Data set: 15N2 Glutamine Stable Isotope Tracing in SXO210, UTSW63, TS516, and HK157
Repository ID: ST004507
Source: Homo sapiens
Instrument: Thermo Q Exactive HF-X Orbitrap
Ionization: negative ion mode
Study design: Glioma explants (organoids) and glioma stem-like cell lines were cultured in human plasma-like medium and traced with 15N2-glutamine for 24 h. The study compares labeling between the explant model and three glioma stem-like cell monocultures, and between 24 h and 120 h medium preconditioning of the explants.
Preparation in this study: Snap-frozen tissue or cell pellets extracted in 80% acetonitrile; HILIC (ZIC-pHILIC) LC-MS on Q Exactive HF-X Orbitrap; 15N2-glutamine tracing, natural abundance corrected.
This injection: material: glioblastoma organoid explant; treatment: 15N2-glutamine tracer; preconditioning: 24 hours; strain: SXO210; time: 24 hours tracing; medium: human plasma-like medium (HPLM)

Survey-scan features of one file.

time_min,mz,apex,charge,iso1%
5.67,120.057,5.4e4,-,-
5.67,110.036,5.3e4,-,-
5.67,105.046,5.1e4,-,-
5.67,136.863,4.1e4,-,-
5.69,196.065,1.6e5,-,-
5.69,176.826,5.0e4,-,-
5.71,170.833,6.2e5,-,-
5.71,168.836,4.0e5,-,-
5.71,172.830,2.8e5,1,12
5.71,95.025,1.2e5,-,-
5.71,141.018,8.9e4,-,-
5.71,384.893,7.7e4,-,-
5.71,107.025,5.5e4,-,-
5.71,124.051,5.4e4,-,-
5.71,318.864,4.7e4,-,-
5.72,83.025,5.0e5,-,-
5.72,225.259,9.6e4,-,-
5.72,126.019,7.8e4,-,-
5.72,82.030,6.9e4,-,-
5.72,97.041,6.7e4,-,-
5.72,130.041,5.4e4,-,-
5.72,136.051,3.9e4,-,-
5.72,213.150,3.8e4,-,-
5.74,302.947,1.1e5,-,-
5.74,352.105,8.8e4,-,-
5.74,454.111,7.9e4,-,-
5.74,164.035,4.9e4,-,-
5.76,220.944,2.7e5,-,-
5.76,286.916,1.3e5,-,-
5.76,302.890,1.1e5,-,-
5.76,212.090,1.1e5,-,-
5.76,176.093,6.6e4,-,-
5.76,118.051,4.2e4,-,-
5.78,122.022,1.4e5,-,-
5.78,126.905,8.1e4,-,-
5.78,286.974,7.4e4,-,-
5.78,219.087,5.0e4,-,-
5.78,156.030,4.0e4,-,-
5.80,181.009,2.5e5,-,-
5.80,289.055,9.3e4,-,-
5.80,165.041,6.4e4,-,-
5.80,371.058,5.0e4,-,-
5.80,268.070,4.8e4,-,-
5.80,387.032,4.2e4,-,-
5.82,154.947,3.1e5,-,-
5.82,232.925,3.0e5,-,-
5.82,349.076,1.8e5,1,18
5.82,135.031,1.0e5,-,-
5.82,365.050,7.0e4,-,-
5.82,215.065,6.2e4,-,-
5.82,147.030,5.2e4,-,-
5.82,447.054,3.6e4,-,-
5.84,221.800,3.7e4,-,-
5.86,352.051,7.6e4,-,-
5.86,90.971,4.6e4,-,-
5.86,155.046,3.9e4,-,-
5.86,400.867,3.8e4,-,-
5.88,218.103,2.7e5,-,-
5.90,119.947,1.1e5,-,-
5.90,240.964,4.5e4,-,-
5.90,166.994,4.0e4,-,-
5.90,121.944,3.9e4,-,-
5.90,108.045,3.7e4,-,-
5.94,225.260,8.6e4,-,-
5.94,265.929,8.5e4,-,-
5.94,273.076,7.6e4,-,-
5.94,249.955,5.7e4,-,-
5.94,321.896,5.7e4,-,-
5.94,229.144,4.2e4,-,-
5.96,195.855,5.0e5,-,-
5.96,141.048,1.2e5,-,-
5.96,201.848,1.1e5,-,-
5.96,119.038,9.3e4,-,-
5.96,159.965,8.6e4,-,-
5.96,124.984,7.3e4,-,-
5.96,124.004,6.6e4,-,-
5.96,139.004,5.0e4,-,-
5.96,305.922,4.4e4,-,-
5.96,284.878,3.8e4,-,-
5.97,224.871,1.1e5,-,-
5.97,243.967,5.0e4,-,-
5.97,226.870,4.8e4,-,-
5.97,184.032,4.0e4,-,-
5.97,177.967,3.8e4,-,-
5.97,548.016,3.8e4,-,-
5.99,222.874,1.2e5,-,-
5.99,168.989,8.2e4,-,-
5.99,146.934,5.4e4,-,-
5.99,243.899,5.2e4,-,-
5.99,183.984,5.1e4,-,-
5.99,177.040,4.8e4,-,-
5.99,147.030,4.3e4,-,-
5.99,130.992,4.1e4,-,-
5.99,220.082,3.6e4,-,-
6.01,162.940,6.4e5,-,-
6.01,148.970,1.3e5,-,-
6.01,141.047,1.0e5,-,-
6.01,147.963,7.5e4,-,-
6.01,223.919,5.8e4,-,-
6.01,268.904,5.8e4,-,-
6.01,251.032,5.8e4,-,-
6.01,123.989,5.8e4,-,-
6.01,170.046,4.6e4,-,-
6.01,363.907,4.5e4,-,-
6.01,157.062,4.0e4,-,-
6.01,102.028,3.8e4,-,-
6.01,350.907,3.7e4,-,-
6.03,83.025,5.0e5,-,-
6.03,121.032,4.2e5,-,-
6.03,123.009,7.6e4,-,-
6.03,347.933,7.4e4,-,-
6.03,134.036,7.0e4,-,-
6.03,124.051,6.3e4,-,-
6.03,164.938,5.1e4,-,-
6.03,87.047,4.6e4,-,-
6.03,281.903,4.4e4,-,-
6.03,331.959,4.4e4,-,-
6.05,219.977,7.0e4,-,-
6.05,213.012,4.4e4,-,-
6.07,146.968,1.2e5,-,-
6.07,141.021,4.5e4,-,-
6.07,144.066,4.3e4,-,-
6.07,141.030,4.3e4,-,-
6.11,105.019,1.7e5,-,-
6.15,174.992,5.9e5,1,4
6.15,143.991,4.8e5,-,-
6.15,103.040,2.4e5,-,-
6.15,101.981,1.5e5,-,-
6.15,242.078,9.7e4,-,-
6.15,136.863,4.6e4,-,-
6.15,384.951,4.5e4,-,-
6.17,124.040,5.5e5,1,6
6.17,122.025,2.2e5,-,-
6.17,94.030,8.4e4,-,-
6.17,231.978,4.1e4,-,-
6.19,191.056,5.6e4,-,-
6.21,92.011,3.6e4,-,-
6.23,83.025,2.4e5,-,-
6.23,120.056,4.4e4,-,-
6.27,203.082,1.8e5,-,-
6.29,148.044,4.6e4,-,-
6.29,107.036,3.6e4,-,-
6.31,247.013,8.8e4,-,-
6.33,171.027,2.3e5,-,-
6.33,114.024,5.2e4,-,-
6.33,174.002,4.1e4,-,-
6.35,115.021,2.1e5,-,-
6.37,123.020,5.7e4,-,-
6.39,89.009,4.7e5,-,-
6.39,187.044,9.7e4,-,-
6.40,136.863,3.8e4,-,-
6.42,92.975,1.2e5,-,-
6.42,129.019,8.4e4,-,-
6.44,284.990,3.6e4,-,-
6.48,89.026,1.4e5,-,-
6.48,147.030,4.3e4,-,-
6.54,307.112,1.6e5,1,19
6.54,215.129,6.3e4,-,-
6.54,229.134,4.3e4,-,-
6.56,119.059,1.1e5,-,-
6.56,119.032,7.0e4,-,-
6.56,225.257,6.3e4,-,-
6.56,152.002,5.5e4,-,-
6.56,165.058,4.3e4,-,-
6.56,192.958,3.6e4,-,-
6.64,116.035,3.5e5,-,-
6.64,106.041,2.7e5,-,-
6.64,83.025,1.2e5,-,-
6.64,198.075,3.9e4,-,-
6.64,147.030,3.9e4,-,-
6.66,105.019,5.6e5,-,-
6.66,114.056,3.1e5,1,5
6.66,282.084,6.8e4,-,-
6.66,196.059,4.4e4,-,-
6.66,209.004,4.4e4,-,-
6.66,92.011,3.8e4,-,-
6.68,116.072,5.4e5,1,7
6.68,174.992,4.8e5,-,-
6.70,101.024,6.1e5,-,-
6.72,129.019,2.2e5,-,-
6.82,140.986,1.9e5,-,-
6.82,91.004,1.6e5,-,-
6.82,210.038,1.1e5,-,-
6.82,150.017,4.5e4,-,-
6.84,146.966,1.9e5,-,-
6.84,232.924,1.1e5,-,-
6.84,319.094,5.5e4,-,-
6.84,136.863,4.5e4,-,-
6.90,128.037,6.6e4,-,-
6.90,87.010,4.0e4,-,-
6.90,94.990,3.9e4,-,-
6.92,115.004,5.1e5,-,-
6.92,299.006,3.3e5,1,7
6.92,132.982,2.7e5,-,-
6.92,381.009,1.5e5,-,-
6.92,234.976,1.3e5,-,-
6.92,141.019,1.2e5,-,-
6.92,396.983,1.0e5,-,-
6.92,225.257,9.5e4,-,-
6.92,478.986,7.2e4,-,-
